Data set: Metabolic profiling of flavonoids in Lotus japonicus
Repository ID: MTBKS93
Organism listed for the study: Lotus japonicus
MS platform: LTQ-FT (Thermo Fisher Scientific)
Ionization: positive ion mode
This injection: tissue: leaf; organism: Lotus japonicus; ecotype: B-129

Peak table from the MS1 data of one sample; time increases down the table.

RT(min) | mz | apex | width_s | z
0.17 | 266.2335 | 2.7e5 | 11 | -
0.36 | 266.2335 | 2.9e5 | 30 | -
0.45 | 295.2684 | 1.4e5 | 13 | 1
0.48 | 810.4186 | 1.9e5 | 55 | 2
0.69 | 252.2179 | 1.5e5 | 49 | -
0.81 | 469.3557 | 1.7e5 | 236 | 1
0.84 | 266.2335 | 3.0e5 | 35 | -
0.91 | 295.2684 | 1.4e5 | 47 | 1
1.00 | 252.2179 | 1.5e5 | 8 | 1
1.13 | 609.2833 | 3.6e5 | 221 | 1
1.38 | 295.2684 | 1.3e5 | 7 | -
1.49 | 294.2648 | 8.8e5 | 30 | 1
1.55 | 266.2335 | 2.7e5 | 4 | -
1.61 | 266.2335 | 2.7e5 | 20 | -
1.80 | 294.2647 | 8.1e5 | 13 | -
2.18 | 266.2335 | 2.3e5 | 8 | -
2.36 | 266.2335 | 2.1e5 | 9 | -
2.49 | 266.2335 | 2.0e5 | 5 | -
2.54 | 266.2335 | 2.0e5 | 19 | -
2.60 | 294.2648 | 6.3e5 | 6 | 1
2.71 | 271.1889 | 2.6e5 | 41 | -
2.76 | 294.2648 | 6.3e5 | 16 | -
2.84 | 266.2335 | 1.9e5 | 12 | -
3.13 | 294.2648 | 5.6e5 | 16 | -
3.37 | 266.2335 | 1.6e5 | 18 | -
3.41 | 271.1889 | 2.2e5 | 4 | -
3.65 | 266.2336 | 1.5e5 | 13 | -
3.68 | 294.2648 | 5.1e5 | 11 | -
3.70 | 271.1889 | 2.3e5 | 12 | -
3.84 | 294.2648 | 5.1e5 | 48 | -
3.84 | 266.2335 | 1.5e5 | 12 | -
4.10 | 271.1889 | 2.1e5 | 33 | -
4.48 | 271.1889 | 1.8e5 | 8 | 1
4.61 | 271.1889 | 1.8e5 | 9 | -
4.80 | 296.9718 | 1.8e5 | 7 | -
4.85 | 280.9942 | 2.6e5 | 6 | -
4.85 | 333.1597 | 1.9e5 | 8 | -
4.87 | 296.9718 | 2.2e5 | 4 | -
4.91 | 333.1598 | 2.0e5 | 5 | -
4.93 | 280.9942 | 3.3e5 | 5 | -
4.93 | 255.9451 | 1.8e5 | 10 | -
4.97 | 255.9451 | 1.9e5 | 4 | -
5.00 | 280.9942 | 4.0e5 | 7 | 1
5.00 | 426.9305 | 1.3e5 | 17 | 1
5.02 | 296.9719 | 3.1e5 | 11 | 1
5.20 | 323.4417 | 1.5e5 | 10 | -
5.28 | 280.9941 | 2.6e5 | 4 | -
5.29 | 296.9718 | 2.9e5 | 5 | -
5.34 | 280.9942 | 4.0e5 | 4 | -
5.38 | 426.9305 | 1.4e5 | 10 | -
5.40 | 280.9942 | 4.6e5 | 9 | 1
5.40 | 296.9719 | 3.9e5 | 7 | 1
5.40 | 255.9451 | 2.7e5 | 14 | -
5.40 | 333.1598 | 2.0e5 | 17 | 1
5.47 | 296.9718 | 2.3e5 | 6 | -
5.53 | 271.1890 | 3.0e5 | 5 | 1
5.60 | 287.1631 | 1.1e6 | 22 | 1
5.66 | 273.1376 | 1.7e5 | 6 | -
5.67 | 280.8197 | 1.7e5 | 5 | -
5.70 | 290.8485 | 6.0e5 | 6 | -
5.70 | 364.7818 | 1.5e5 | 8 | -
5.72 | 448.7438 | 1.3e5 | 7 | -
5.72 | 532.7062 | 1.3e5 | 8 | -
5.75 | 290.8486 | 8.6e5 | 4 | 1
5.75 | 374.8106 | 5.5e5 | 6 | 1
5.75 | 458.7727 | 4.4e5 | 6 | 1
5.75 | 542.7350 | 4.0e5 | 6 | 1
5.75 | 626.6976 | 2.4e5 | 6 | 1
5.75 | 273.1376 | 1.8e5 | 6 | -
5.75 | 710.6603 | 1.7e5 | 6 | -
5.80 | 376.8973 | 1.3e5 | 5 | -
5.80 | 292.9353 | 1.3e5 | 4 | -
5.81 | 273.1376 | 2.5e5 | 6 | 1
5.86 | 286.9579 | 1.8e5 | 6 | -
5.86 | 419.0122 | 1.4e5 | 6 | -
5.87 | 534.9530 | 2.0e5 | 6 | 1
5.89 | 399.1463 | 2.8e5 | 6 | 1
5.89 | 496.9966 | 2.1e5 | 7 | 1
5.95 | 294.2651 | 3.4e5 | 10 | 1
5.95 | 258.1111 | 2.0e5 | 8 | 1
6.00 | 338.2551 | 5.6e5 | 9 | 1
6.00 | 376.0397 | 2.8e5 | 11 | -
6.00 | 378.0367 | 2.5e5 | 11 | 1
6.19 | 564.2161 | 6.4e5 | 6 | 1
6.19 | 396.2611 | 1.6e5 | 6 | 1
6.21 | 417.1622 | 1.8e5 | 7 | 1
6.26 | 352.2709 | 2.2e5 | 6 | 1
6.47 | 294.2650 | 3.4e5 | 16 | -
6.51 | 293.0645 | 1.3e5 | 4 | 1
6.58 | 364.2709 | 4.1e5 | 8 | 1
6.60 | 458.1889 | 6.8e5 | 7 | 1
6.60 | 381.0810 | 5.1e5 | 18 | 1
6.60 | 723.1999 | 2.8e5 | 15 | 1
6.60 | 707.2257 | 2.8e5 | 16 | -
6.66 | 325.1142 | 7.0e5 | 9 | 1
6.66 | 360.1516 | 5.5e5 | 18 | 1
6.66 | 343.1250 | 2.1e5 | 9 | 1
6.68 | 685.2439 | 1.4e5 | 10 | 1
6.71 | 503.2108 | 1.6e5 | 7 | 1
6.72 | 702.2704 | 2.5e5 | 14 | 1
6.74 | 294.2650 | 4.8e5 | 18 | 1
6.77 | 365.1071 | 2.0e5 | 20 | 1
6.83 | 294.2650 | 4.6e5 | 18 | 1
6.91 | 255.0985 | 1.7e5 | 6 | 1
6.96 | 335.0652 | 1.5e5 | 8 | 1
7.13 | 744.0871 | 2.6e5 | 5 | 1
7.15 | 445.1947 | 1.2e6 | 5 | 1
7.16 | 255.0985 | 5.9e5 | 5 | -
7.16 | 389.1671 | 1.5e5 | 5 | -
7.18 | 664.1199 | 6.1e5 | 6 | 1
7.18 | 332.5633 | 2.5e5 | 5 | -
7.34 | 271.1890 | 1.4e5 | 27 | 1
7.44 | 366.2865 | 2.4e5 | 14 | 1
7.56 | 380.0338 | 1.3e5 | 260 | -
7.79 | 294.2649 | 5.1e5 | 92 | 1
8.89 | 271.1890 | 1.3e5 | 30 | -
9.15 | 294.2649 | 3.6e5 | 74 | -
9.35 | 266.2336 | 1.3e5 | 44 | -
9.49 | 271.1890 | 1.6e5 | 38 | -
9.64 | 271.1889 | 1.6e5 | 9 | -
9.84 | 271.1889 | 1.5e5 | 8 | 1
10.05 | 294.2648 | 3.3e5 | 5 | -
10.15 | 664.1196 | 2.0e5 | 4 | 1
10.29 | 271.1889 | 1.6e5 | 14 | 1
10.52 | 266.2336 | 1.3e5 | 42 | -
10.57 | 271.1890 | 1.6e5 | 25 | -
10.70 | 294.2649 | 3.3e5 | 41 | -
10.81 | 404.0365 | 1.4e5 | 20 | 2
10.83 | 500.0505 | 2.0e5 | 15 | 2
10.84 | 407.0449 | 2.9e5 | 20 | 1
11.06 | 294.2649 | 3.1e5 | 6 | -
11.19 | 294.2649 | 3.2e5 | 9 | -
11.27 | 271.1890 | 1.5e5 | 14 | -
11.39 | 294.2649 | 3.1e5 | 11 | -
11.52 | 407.0449 | 2.6e5 | 15 | -
11.77 | 266.2336 | 1.4e5 | 16 | 1
11.89 | 266.2336 | 1.3e5 | 7 | -
11.95 | 294.2649 | 3.2e5 | 8 | 1
12.03 | 294.2649 | 3.1e5 | 15 | 1
12.10 | 271.1890 | 1.8e5 | 45 | -
12.13 | 266.2336 | 1.3e5 | 16 | -
12.16 | 352.1186 | 1.7e5 | 11 | 1
12.24 | 266.2336 | 1.4e5 | 45 | -
12.34 | 294.2649 | 3.0e5 | 6 | 1
12.41 | 322.1035 | 2.0e5 | 20 | -
12.41 | 324.1037 | 1.3e5 | 7 | -
12.43 | 643.2090 | 3.0e5 | 14 | 1
12.57 | 317.0967 | 3.1e5 | 8 | -
12.65 | 294.2650 | 2.8e5 | 19 | -
12.68 | 271.1890 | 1.8e5 | 28 | -
12.76 | 324.1037 | 2.4e5 | 5 | -
12.80 | 322.1074 | 8.5e6 | 6 | 1
12.83 | 469.1615 | 2.4e6 | 9 | 1
12.83 | 643.2087 | 1.3e6 | 8 | 1
12.83 | 317.0967 | 4.8e5 | 7 | -
12.83 | 964.3112 | 2.6e5 | 8 | 1
12.87 | 295.1147 | 2.4e5 | 7 | 1
12.89 | 317.0967 | 5.9e5 | 6 | 1
12.89 | 480.1158 | 1.8e5 | 9 | 1
13.01 | 294.2650 | 2.7e5 | 12 | -
13.02 | 271.1890 | 1.7e5 | 17 | -
13.03 | 266.2336 | 1.4e5 | 31 | -
13.16 | 380.3022 | 3.0e5 | 10 | 1
13.18 | 496.1250 | 1.1e6 | 11 | 1
13.37 | 294.2650 | 2.7e5 | 12 | 1
13.67 | 362.0874 | 1.3e5 | 5 | 1
13.78 | 469.3557 | 1.5e5 | 54 | 1
13.86 | 380.3021 | 1.6e5 | 11 | 1
13.98 | 271.1890 | 2.1e5 | 47 | -
14.01 | 294.2649 | 2.9e5 | 39 | -
14.12 | 294.2649 | 3.0e5 | 25 | -
14.12 | 434.2039 | 1.7e5 | 7 | 1
14.13 | 275.1112 | 1.6e5 | 8 | 1
14.38 | 266.2336 | 1.6e5 | 65 | -
14.47 | 268.1045 | 5.0e6 | 6 | 1
14.47 | 516.3047 | 1.4e5 | 8 | 1
14.59 | 266.2335 | 1.5e5 | 18 | -
14.69 | 294.2649 | 3.2e5 | 37 | -
14.69 | 271.1889 | 2.2e5 | 14 | -
14.95 | 321.6017 | 1.5e5 | 9 | -
15.09 | 321.6017 | 2.4e5 | 8 | -
15.13 | 275.1112 | 1.3e5 | 7 | 1
15.18 | 447.1611 | 4.0e5 | 10 | 2
15.23 | 294.2649 | 3.2e5 | 12 | -
15.26 | 321.0997 | 2.9e6 | 8 | 2
15.26 | 641.1927 | 1.5e6 | 7 | 1
15.26 | 322.0980 | 2.3e5 | 8 | 2
15.26 | 284.1000 | 1.9e5 | 5 | -
15.27 | 453.1611 | 1.6e5 | 6 | 2
15.46 | 271.1889 | 2.6e5 | 48 | -
15.60 | 266.2336 | 1.7e5 | 48 | -
15.75 | 271.1889 | 2.5e5 | 13 | -
15.88 | 266.2336 | 1.7e5 | 37 | -
15.94 | 294.2649 | 3.4e5 | 68 | -
16.34 | 271.1889 | 2.5e5 | 37 | 1
16.49 | 270.0957 | 2.1e5 | 4 | 1
16.51 | 265.1404 | 1.9e5 | 4 | 1
16.55 | 495.2207 | 4.3e5 | 8 | 1
16.55 | 270.0958 | 3.7e5 | 7 | 1
16.55 | 517.2029 | 2.5e5 | 9 | 1
16.55 | 637.7483 | 1.8e5 | 7 | 2
16.55 | 514.1945 | 1.5e5 | 8 | 2
16.56 | 265.1404 | 1.8e5 | 4 | 1
16.64 | 266.2336 | 1.8e5 | 36 | -
16.75 | 271.1889 | 2.6e5 | 12 | -
16.82 | 271.1889 | 2.5e5 | 8 | 1
16.90 | 336.3121 | 1.4e5 | 6 | 1
17.15 | 266.2335 | 1.6e5 | 13 | -
17.33 | 266.2335 | 1.6e5 | 6 | 1
17.43 | 294.2649 | 4.0e5 | 89 | 1
17.76 | 271.1889 | 3.0e5 | 56 | -
17.97 | 545.2344 | 3.0e5 | 8 | 1
17.97 | 284.1116 | 2.5e5 | 8 | 1
17.97 | 279.1562 | 2.3e5 | 7 | 1
18.05 | 266.2336 | 1.9e5 | 46 | 1
18.08 | 294.2650 | 4.2e5 | 17 | 1
18.09 | 591.9060 | 4.2e5 | 11 | 1
18.09 | 493.4227 | 3.9e5 | 10 | -
18.09 | 592.1067 | 3.9e5 | 10 | -
18.09 | 271.1890 | 3.2e5 | 11 | 1
18.09 | 591.7055 | 2.7e5 | 10 | 1
18.09 | 493.7571 | 1.7e5 | 11 | -
18.11 | 493.2555 | 2.2e5 | 10 | 3
18.11 | 592.3074 | 2.0e5 | 11 | -
18.55 | 294.2649 | 3.9e5 | 40 | -
18.61 | 271.1889 | 3.0e5 | 31 | 1
18.94 | 294.2650 | 3.7e5 | 7 | -
18.99 | 260.1139 | 4.2e5 | 6 | -
18.99 | 521.2368 | 1.4e5 | 13 | 1
19.03 | 266.2336 | 1.8e5 | 94 | -
19.05 | 260.1139 | 5.4e5 | 4 | 1
19.07 | 519.2208 | 2.0e6 | 15 | 1
19.07 | 797.3034 | 1.5e5 | 14 | 2
19.08 | 541.2031 | 1.3e6 | 17 | 1
19.08 | 277.1405 | 1.1e6 | 15 | 1
19.08 | 282.0959 | 8.4e5 | 12 | 1
19.08 | 536.2480 | 6.2e5 | 14 | 1
19.08 | 667.7489 | 3.1e5 | 15 | 2
19.08 | 538.1950 | 2.3e5 | 17 | 2
19.08 | 546.1814 | 1.4e5 | 15 | 1
19.13 | 271.1891 | 2.4e5 | 8 | -
19.42 | 294.2650 | 3.8e5 | 35 | 1
19.44 | 271.1889 | 3.2e5 | 23 | 1
19.59 | 278.1439 | 1.5e5 | 4 | -
19.59 | 408.6413 | 1.3e5 | 9 | 2
19.63 | 260.1138 | 1.7e6 | 5 | 1
19.63 | 519.2063 | 2.7e5 | 15 | -
19.64 | 277.1405 | 1.9e6 | 5 | -
19.66 | 551.1770 | 1.9e5 | 23 | -
19.66 | 519.2037 | 1.7e5 | 6 | -
19.66 | 676.2378 | 1.4e5 | 22 | -
19.66 | 805.2903 | 1.3e5 | 21 | 1
19.67 | 282.0960 | 1.6e6 | 10 | 1
19.67 | 546.1818 | 3.9e5 | 22 | 1
19.69 | 679.7333 | 2.3e5 | 22 | 2
19.70 | 277.1406 | 2.2e6 | 15 | 1
19.72 | 536.2484 | 1.4e6 | 18 | -
19.73 | 305.1722 | 3.2e5 | 15 | -
19.75 | 260.1139 | 2.9e6 | 15 | 1
19.75 | 422.1681 | 3.0e5 | 15 | 1
19.76 | 519.2207 | 1.2e7 | 15 | 1
19.76 | 538.6973 | 5.5e5 | 22 | 1
19.76 | 259.6108 | 5.3e5 | 15 | -
19.76 | 259.6120 | 3.7e5 | 15 | -
19.78 | 282.0960 | 1.7e6 | 5 | -
19.79 | 541.2036 | 2.3e6 | 22 | 1
19.79 | 537.2520 | 3.1e5 | 18 | -
19.79 | 675.7360 | 2.4e5 | 22 | 1
19.79 | 552.1765 | 1.4e5 | 22 | 2
19.81 | 538.1952 | 1.1e6 | 22 | 1
19.81 | 809.2876 | 1.5e5 | 20 | -
19.82 | 667.7496 | 5.2e5 | 22 | 2
19.84 | 797.3043 | 3.5e5 | 21 | 2
19.84 | 294.2653 | 2.0e5 | 5 | -
19.85 | 546.6836 | 1.9e5 | 22 | -
19.87 | 550.1789 | 3.8e5 | 23 | 2
19.90 | 266.2338 | 1.4e5 | 7 | -
19.93 | 271.1892 | 2.8e5 | 6 | -
19.94 | 408.6412 | 1.3e5 | 11 | -
20.82 | 266.2336 | 1.7e5 | 17 | 1
20.94 | 294.2649 | 3.9e5 | 162 | 1
21.15 | 271.1889 | 3.5e5 | 95 | -
21.53 | 261.1317 | 2.6e5 | 10 | 1
21.53 | 256.1764 | 1.5e5 | 29 | 1
21.55 | 284.2076 | 5.0e5 | 31 | 1
21.72 | 271.1889 | 2.8e5 | 14 | -
21.72 | 261.1318 | 2.4e5 | 17 | -
22.46 | 271.1889 | 3.4e5 | 43 | -
22.57 | 266.2337 | 2.2e5 | 14 | 1
22.59 | 279.1561 | 4.0e5 | 4 | -
22.60 | 284.1116 | 1.2e6 | 5 | 1
22.63 | 673.7926 | 2.5e5 | 20 | -
22.66 | 672.7888 | 1.1e6 | 20 | 2
22.66 | 933.9150 | 2.5e5 | 19 | 2
22.66 | 686.2728 | 1.7e5 | 19 | 2
22.66 | 280.1597 | 1.6e5 | 5 | -
22.68 | 803.3515 | 7.1e5 | 19 | 2
22.69 | 684.7727 | 5.0e5 | 20 | -
22.69 | 554.7123 | 2.2e5 | 22 | 2
22.69 | 681.2774 | 2.1e5 | 20 | 1
22.71 | 307.1879 | 1.7e5 | 4 | -
22.71 | 815.8371 | 1.4e5 | 17 | -
22.73 | 546.2390 | 2.9e5 | 19 | -
22.74 | 523.2522 | 1.4e7 | 12 | 1
22.74 | 279.1563 | 1.8e6 | 17 | -
22.74 | 284.1117 | 1.7e6 | 17 | 1
22.74 | 262.1297 | 9.6e5 | 14 | 1
22.74 | 424.1837 | 8.0e5 | 14 | 1
22.74 | 261.6265 | 6.6e5 | 12 | -
22.74 | 540.2801 | 6.6e5 | 15 | -
22.74 | 261.6277 | 4.5e5 | 13 | -
22.74 | 303.1566 | 1.6e5 | 13 | 1
22.74 | 261.6247 | 1.4e5 | 15 | 2
22.77 | 523.2416 | 5.5e5 | 6 | 1
22.77 | 680.7755 | 3.7e5 | 20 | 1
22.77 | 815.3356 | 1.7e5 | 19 | -
22.78 | 811.3378 | 1.4e5 | 19 | 2
22.80 | 280.1598 | 1.8e5 | 16 | -
22.80 | 541.2836 | 1.5e5 | 15 | -
22.80 | 271.1893 | 1.3e5 | 7 | 1
22.82 | 545.2352 | 1.3e6 | 20 | -
22.82 | 685.2745 | 2.8e5 | 20 | 2
22.82 | 285.1152 | 1.7e5 | 9 | -
22.83 | 542.2268 | 6.6e5 | 22 | 2
22.83 | 554.2105 | 4.8e5 | 20 | 1
22.83 | 294.2653 | 1.8e5 | 7 | -
22.84 | 550.2133 | 4.5e5 | 20 | 2
22.91 | 411.6648 | 1.4e5 | 10 | 2
22.92 | 271.1892 | 2.8e5 | 7 | 1
22.92 | 266.2336 | 2.1e5 | 32 | -
22.92 | 1123.6869 | 1.3e5 | 69 | -
22.95 | 294.2651 | 3.2e5 | 10 | -
23.06 | 474.1751 | 2.3e5 | 11 | 1
23.17 | 294.2649 | 3.5e5 | 12 | -
23.44 | 294.2649 | 3.8e5 | 24 | -
23.57 | 271.1889 | 4.1e5 | 42 | -
23.69 | 271.1890 | 4.8e5 | 5 | -
23.69 | 294.2650 | 4.6e5 | 6 | 1
23.71 | 266.2336 | 2.4e5 | 31 | 1
23.77 | 593.4783 | 1.5e6 | 13 | -
23.77 | 593.3112 | 1.4e6 | 13 | 3
23.77 | 711.9727 | 1.3e6 | 13 | 1
23.77 | 711.7724 | 1.3e6 | 13 | -
23.77 | 712.1731 | 9.8e5 | 13 | 1
23.77 | 593.8124 | 6.5e5 | 13 | -
23.77 | 712.3737 | 5.5e5 | 13 | -
23.77 | 889.4662 | 3.2e5 | 11 | 2
23.78 | 593.1443 | 7.3e5 | 13 | 1
23.78 | 889.7167 | 3.2e5 | 12 | 1
23.80 | 711.5724 | 6.7e5 | 13 | 1
23.89 | 271.1890 | 4.1e5 | 24 | -
23.89 | 300.2029 | 1.3e5 | 4 | -
23.97 | 283.1761 | 1.8e5 | 4 | -
23.98 | 305.1581 | 4.6e5 | 5 | -
24.00 | 300.2027 | 4.5e5 | 6 | -
24.03 | 328.2342 | 8.6e5 | 18 | 1
24.04 | 283.1762 | 2.1e5 | 12 | 1
24.09 | 300.2028 | 5.5e5 | 9 | -
24.11 | 529.7770 | 1.4e5 | 12 | -
24.12 | 294.2650 | 3.6e5 | 10 | -
24.15 | 634.9292 | 1.0e6 | 12 | 1
24.15 | 635.1297 | 9.1e5 | 13 | 1
24.15 | 529.2755 | 5.8e5 | 12 | 3
24.15 | 635.3303 | 5.7e5 | 12 | -
24.15 | 529.4426 | 5.3e5 | 12 | -
24.15 | 635.5309 | 3.4e5 | 12 | -
24.15 | 793.4107 | 2.7e5 | 12 | 2
24.15 | 793.1602 | 1.6e5 | 11 | 1
24.17 | 634.7288 | 6.2e5 | 12 | 1
24.17 | 793.6613 | 2.5e5 | 12 | 1
24.18 | 529.1085 | 3.4e5 | 12 | 1
24.28 | 294.2649 | 3.8e5 | 50 | 1
24.29 | 773.2177 | 1.9e5 | 8 | 1
24.31 | 266.2336 | 1.8e5 | 27 | -
24.98 | 266.2335 | 1.9e5 | 26 | 1
25.02 | 553.2880 | 1.3e5 | 9 | 1
25.43 | 380.0337 | 1.4e5 | 299 | -
25.46 | 266.2336 | 2.0e5 | 95 | -
25.74 | 271.1889 | 4.2e5 | 108 | -
26.01 | 349.1845 | 1.6e5 | 4 | -
26.12 | 344.2290 | 8.9e5 | 12 | 1
26.12 | 372.2605 | 5.4e5 | 12 | 1
26.12 | 349.1845 | 5.0e5 | 12 | 1
26.12 | 327.2025 | 1.8e5 | 9 | 1
26.45 | 294.2649 | 3.6e5 | 57 | 1
26.73 | 266.2335 | 1.9e5 | 6 | -
26.92 | 389.2185 | 2.8e5 | 51 | 1
27.09 | 741.2272 | 2.0e5 | 8 | 1
27.28 | 433.1358 | 4.6e5 | 8 | 1
27.30 | 344.1354 | 1.8e5 | 9 | 1
27.44 | 597.1841 | 2.2e5 | 9 | 1
27.47 | 266.2336 | 2.2e5 | 80 | -
27.53 | 294.2649 | 3.6e5 | 49 | 1
27.62 | 403.1977 | 5.4e5 | 9 | 1
27.72 | 271.1889 | 4.6e5 | 144 | 1
27.89 | 388.2555 | 5.7e5 | 11 | 1
27.90 | 416.2870 | 2.5e5 | 11 | 1
27.92 | 393.2110 | 3.0e5 | 11 | 1
28.01 | 294.2649 | 3.4e5 | 17 | -
28.03 | 389.2185 | 1.8e5 | 12 | 1
